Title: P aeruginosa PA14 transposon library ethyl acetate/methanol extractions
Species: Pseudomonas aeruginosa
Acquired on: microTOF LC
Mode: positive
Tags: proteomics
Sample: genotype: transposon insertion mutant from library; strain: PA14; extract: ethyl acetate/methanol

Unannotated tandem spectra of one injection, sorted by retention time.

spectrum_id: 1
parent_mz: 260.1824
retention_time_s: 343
mass: [116.0547, 146.0619, 147.0646, 158.0592, 159.0676, 162.0587, 174.0626, 175.0665, 176.0612, 186.0519, 188.0711, 189.0754, 200.0775, 241.1183, 244.1762, 245.1932, 258.1653]
ab: [15, 32, 25, 12, 24, 15, 14, 100, 23, 40, 31, 14, 12, 12, 11, 11, 12]

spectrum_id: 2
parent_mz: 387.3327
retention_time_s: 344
mass: [79.0568, 81.0727, 83.0502, 95.0847, 98.1047, 107.0855, 111.0792, 135.1200, 136.1210, 153.1284, 154.1255, 163.1477, 171.1402, 182.1686, 199.1680, 200.1806, 324.3252, 325.3347]
ab: [4, 4, 7, 6, 4, 4, 4, 17, 3, 9, 4, 8, 6, 4, 7, 3, 100, 23]

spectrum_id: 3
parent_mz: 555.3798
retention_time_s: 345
mass: [71.0533, 160.0768, 161.1350, 169.0489, 187.0647, 210.0806, 211.1303, 212.1345, 239.1649, 313.0984, 327.1254, 357.1917, 358.1883, 385.2185, 409.2925, 410.2954, 465.2519, 553.3457]
ab: [5, 5, 5, 7, 7, 5, 47, 7, 21, 7, 6, 53, 11, 21, 100, 26, 6, 9]

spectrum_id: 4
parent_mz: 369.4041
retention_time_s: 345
mass: [100.1161, 142.1632, 143.1627, 153.1301, 159.0695, 169.1946, 185.1313, 201.0976, 252.1382, 256.2130, 324.3319, 325.2192, 325.3314]
ab: [5, 9, 5, 3, 12, 6, 4, 4, 4, 5, 100, 4, 36]

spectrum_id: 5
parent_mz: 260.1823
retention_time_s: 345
mass: [147.0751, 174.0587, 175.0670, 176.0659, 186.0649, 187.0598, 189.0836, 190.0899, 200.0685, 211.1203, 245.1732, 258.1448]
ab: [6, 12, 100, 9, 23, 27, 40, 10, 11, 8, 13, 12]

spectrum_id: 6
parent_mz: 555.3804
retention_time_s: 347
mass: [169.0508, 187.0609, 211.1332, 212.1309, 239.1649, 240.1586, 244.1358, 268.1732, 296.1732, 357.1912, 358.1900, 382.3948, 385.2241, 386.2345, 409.2956, 410.2965, 411.2083, 553.3370]
ab: [6, 6, 74, 7, 23, 6, 6, 8, 6, 82, 14, 8, 18, 6, 100, 10, 10, 12]

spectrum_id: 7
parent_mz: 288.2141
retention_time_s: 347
mass: [131.0746, 146.0661, 147.0694, 158.0587, 162.0582, 172.0749, 174.0561, 175.0670, 176.0739, 186.0575, 187.0557, 188.0704, 189.0802, 200.0732, 202.0885, 214.1213, 244.1358, 286.1833]
ab: [7, 15, 6, 7, 11, 6, 17, 81, 17, 61, 13, 23, 12, 7, 6, 6, 6, 100]

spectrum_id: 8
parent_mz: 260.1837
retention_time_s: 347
mass: [118.0680, 119.0882, 144.0790, 146.0655, 155.0871, 175.0673, 176.0687, 186.0599, 188.0649, 244.1756, 245.1826]
ab: [14, 22, 19, 24, 18, 100, 11, 24, 22, 31, 10]

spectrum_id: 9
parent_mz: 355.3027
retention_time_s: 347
mass: [119.0743, 125.1022, 159.0700, 172.0826, 173.0746, 183.0726, 184.0783, 186.0926, 202.1107, 203.1635, 207.0517, 258.1646, 273.1856, 298.2170, 315.2160, 352.2609, 352.3602, 353.2701]
ab: [31, 36, 100, 56, 44, 30, 26, 41, 37, 33, 35, 43, 30, 27, 36, 44, 49, 35]

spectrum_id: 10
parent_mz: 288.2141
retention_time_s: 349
mass: [93.0637, 104.0502, 131.0744, 146.0648, 147.0685, 158.0616, 174.0591, 175.0640, 176.0684, 184.0741, 186.0592, 187.0566, 188.0719, 189.0764, 200.0721, 205.1118, 218.1187, 286.1816]
ab: [5, 6, 5, 16, 23, 5, 12, 88, 14, 6, 69, 9, 35, 4, 6, 5, 5, 100]

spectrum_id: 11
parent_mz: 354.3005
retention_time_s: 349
mass: [101.0554, 123.1211, 172.0791, 186.0932, 199.0954, 200.1129, 202.1015, 219.0988, 221.9098, 224.1085, 225.7622, 229.1459, 242.1677, 313.9496, 324.3222, 352.2690]
ab: [29, 23, 69, 100, 22, 19, 34, 17, 27, 18, 22, 26, 25, 25, 26, 50]

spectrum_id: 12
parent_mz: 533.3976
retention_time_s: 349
mass: [81.0696, 83.0868, 97.0660, 107.0851, 109.1049, 121.1043, 125.1037, 129.0877, 135.1193, 153.1303, 154.1363, 163.1508, 164.1548, 171.1398, 172.1428, 181.1617, 182.1622, 199.1699]
ab: [6, 5, 9, 5, 4, 6, 5, 3, 31, 100, 6, 53, 4, 45, 7, 83, 13, 43]
